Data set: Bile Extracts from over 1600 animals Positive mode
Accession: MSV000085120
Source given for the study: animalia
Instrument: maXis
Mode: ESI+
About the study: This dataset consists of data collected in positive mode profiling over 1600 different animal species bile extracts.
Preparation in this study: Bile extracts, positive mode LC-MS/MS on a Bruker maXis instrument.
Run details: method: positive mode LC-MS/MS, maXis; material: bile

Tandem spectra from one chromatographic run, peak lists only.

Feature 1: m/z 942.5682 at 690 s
mz, height (%)
226.951, 100
158.963, 42
670.605, 15
362.922, 9
294.936, 9
674.596, 9
671.629, 8
200.946, 7
270.981, 6
498.887, 6
135.007, 6
294.905, 5
810.571, 5
134.022, 5
474.949, 5

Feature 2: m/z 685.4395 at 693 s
mz, height (%)
685.434, 100
683.437, 49
619.571, 14
683.596, 12
280.985, 6
226.922, 6
176.064, 5
162.050, 5
348.981, 5

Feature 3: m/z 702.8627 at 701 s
mz, height (%)
226.950, 100
158.964, 34
294.943, 12
362.922, 10
430.913, 4

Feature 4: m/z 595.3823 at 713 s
mz, height (%)
595.384, 100
226.951, 25
158.961, 15
310.314, 11
312.301, 9
311.289, 7
135.001, 7
340.329, 6
324.907, 6
456.221, 6
503.265, 6
111.038, 6
252.885, 6
275.170, 6
393.032, 6
262.105, 5

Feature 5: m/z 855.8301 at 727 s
mz, height (%)
226.951, 100
243.946, 21
362.922, 18
158.967, 15
379.914, 13
200.954, 13
582.324, 12
447.907, 10
294.949, 9
312.027, 8
311.928, 8
498.915, 7
336.915, 6
270.982, 6
192.111, 5
377.974, 5
854.146, 5
107.962, 5
232.894, 4
428.937, 4
430.889, 4
390.956, 4
218.925, 4

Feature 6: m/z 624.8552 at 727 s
mz, height (%)
622.035, 100
226.951, 33
216.922, 26
200.951, 22
623.040, 21
540.013, 10
158.962, 10
494.014, 7
539.955, 7
477.970, 6
135.006, 6
219.969, 6
393.964, 6
294.939, 5
217.925, 5
475.982, 5
540.993, 5
213.012, 5
560.247, 4
351.944, 4
270.988, 4
455.986, 4
621.806, 4

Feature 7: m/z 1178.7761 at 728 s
mz, height (%)
226.952, 100
430.910, 53
498.891, 30
362.933, 28
158.962, 22
566.874, 17
294.934, 12
216.918, 9
634.877, 8
270.970, 8
447.901, 6
294.896, 6
634.808, 6
574.855, 6
432.282, 5
669.462, 5
1134.137, 5
228.954, 5
245.143, 5
312.040, 5
638.900, 5

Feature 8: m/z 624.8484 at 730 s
mz, height (%)
622.030, 100
200.954, 31
623.028, 23
539.998, 23
226.952, 15
158.964, 12
216.922, 12
476.003, 11
558.021, 9
560.256, 9
218.923, 7
413.984, 7
336.927, 5
393.975, 5
621.873, 5
415.953, 5
284.292, 5
291.936, 5
125.982, 4
414.967, 4
541.014, 4

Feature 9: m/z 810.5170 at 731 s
mz, height (%)
810.528, 100
526.257, 77
808.492, 32
184.072, 25
527.264, 20
200.949, 20
226.949, 12
336.931, 10
146.979, 8
487.222, 8
528.272, 7
552.232, 7
373.207, 6
751.538, 6
167.980, 5
627.543, 5
526.033, 4
671.511, 4
480.253, 4
528.215, 4
750.566, 4
527.179, 4
626.594, 4
627.495, 4
164.009, 4
208.002, 4
404.907, 3
158.968, 3

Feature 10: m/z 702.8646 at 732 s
mz, height (%)
226.952, 100
158.964, 22
184.073, 11
362.920, 8
294.941, 6
227.952, 4

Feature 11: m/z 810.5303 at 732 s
mz, height (%)
810.531, 100
526.256, 88
527.260, 29
184.073, 27
808.497, 21
200.955, 21
226.952, 18
528.262, 11
336.927, 9
146.980, 7
808.416, 6
362.925, 6
626.582, 6
750.582, 5
404.919, 5
158.962, 4
404.900, 4
751.517, 4
605.553, 4
627.529, 4

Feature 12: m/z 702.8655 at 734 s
mz, height (%)
226.951, 100
158.963, 21
362.924, 11
430.912, 5
